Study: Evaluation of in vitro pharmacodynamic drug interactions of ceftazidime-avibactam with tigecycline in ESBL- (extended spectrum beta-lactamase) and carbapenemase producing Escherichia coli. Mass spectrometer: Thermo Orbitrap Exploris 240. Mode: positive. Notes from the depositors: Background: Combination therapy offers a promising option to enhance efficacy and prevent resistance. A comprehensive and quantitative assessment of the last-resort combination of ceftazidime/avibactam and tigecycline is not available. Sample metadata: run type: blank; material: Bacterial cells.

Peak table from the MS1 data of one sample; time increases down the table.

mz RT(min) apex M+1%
180.0766 3.97 4.3e4 -
139.0501 3.97 3.9e4 -
300.2014 3.97 3.5e4 -
76.0392 3.98 6.8e5 -
214.1184 3.98 5.6e4 -
168.0766 3.98 4.2e4 -
186.9809 3.98 3.5e4 -
367.2014 4.00 4.6e4 -
173.0742 4.00 4.5e4 -
141.0657 4.00 4.1e4 -
212.1109 4.00 3.9e4 -
261.1268 4.00 3.7e4 -
104.0705 4.01 1.2e6 -
296.1602 4.01 4.8e4 -
208.1079 4.01 3.6e4 -
269.1494 4.01 3.5e4 -
125.1071 4.01 3.5e4 -
129.0738 4.03 3.9e4 -
135.0274 4.03 3.5e4 -
122.0837 4.04 1.1e5 -
238.1548 4.04 4.1e4 -
300.1916 4.04 4.1e4 -
212.1029 4.04 3.9e4 -
117.0738 4.06 1.2e6 -
116.0721 4.06 4.5e5 -
84.0806 4.06 2.7e5 -
181.0970 4.06 1.6e5 -
228.4165 4.06 7.8e4 -
116.0751 4.06 5.8e4 -
288.1376 4.06 3.9e4 -
112.1120 4.06 3.5e4 -
334.2204 4.06 3.2e4 -
146.0599 4.08 3.4e4 -
143.0894 4.08 3.2e4 -
98.0599 4.09 2.6e5 -
294.1809 4.09 3.4e4 -
166.0815 4.11 4.1e4 -
145.1698 4.11 4.1e4 -
236.1279 4.11 4.0e4 -
178.0609 4.11 3.5e4 -
371.1009 4.11 3.3e4 -
103.0582 4.12 5.9e4 -
556.4410 4.12 4.0e4 -
89.0418 4.12 3.6e4 -
221.1031 4.14 5.5e4 -
138.0912 4.14 4.9e4 -
107.9667 4.14 4.8e4 -
243.0974 4.14 4.6e4 -
408.3680 4.14 4.1e4 -
69.0446 4.14 4.1e4 -
240.1705 4.14 3.8e4 -
253.1181 4.14 3.5e4 -
312.1915 4.15 6.2e4 -
228.4186 4.15 6.2e4 -
266.1575 4.15 4.3e4 -
430.3636 4.15 3.4e4 -
144.1017 4.17 3.9e5 -
121.0646 4.17 7.6e4 -
288.1915 4.17 5.0e4 -
241.1181 4.17 4.6e4 -
182.1174 4.17 3.8e4 -
98.0599 4.18 2.2e5 -
122.0839 4.18 1.1e5 -
225.1596 4.18 3.9e4 -
133.0984 4.18 3.3e4 -
540.4465 4.18 3.3e4 -
151.0575 4.20 3.6e4 -
110.0572 4.20 3.3e4 -
123.0873 4.21 4.1e4 -
134.1060 4.21 3.8e4 -
197.1646 4.21 3.3e4 -
134.0446 4.23 5.6e4 -
273.1267 4.23 5.0e4 -
296.1602 4.23 3.9e4 -
307.1650 4.23 3.7e4 -
283.1750 4.23 3.6e4 -
168.0912 4.23 3.2e4 -
120.0806 4.24 1.2e6 -
175.1440 4.24 6.5e4 -
96.0443 4.24 3.7e4 -
169.0606 4.24 3.5e4 -
130.0497 4.26 1.4e6 -
148.0774 4.26 1.0e5 -
84.0442 4.28 2.4e5 -
370.2698 4.29 4.7e4 -
269.1493 4.29 3.8e4 -
229.1377 4.29 3.4e4 -
121.0644 4.31 6.6e4 -
342.1479 4.32 5.2e4 -
186.9808 4.32 3.9e4 -
288.1374 4.32 3.8e4 -
212.1109 4.32 3.4e4 -
74.0599 4.34 8.5e5 -
98.0599 4.34 2.4e5 -
116.0740 4.34 1.4e5 -
132.1040 4.34 1.2e5 -
116.0769 4.34 3.8e4 -
301.1292 4.34 3.6e4 -
193.0969 4.34 3.6e4 -
249.1343 4.35 6.3e4 -
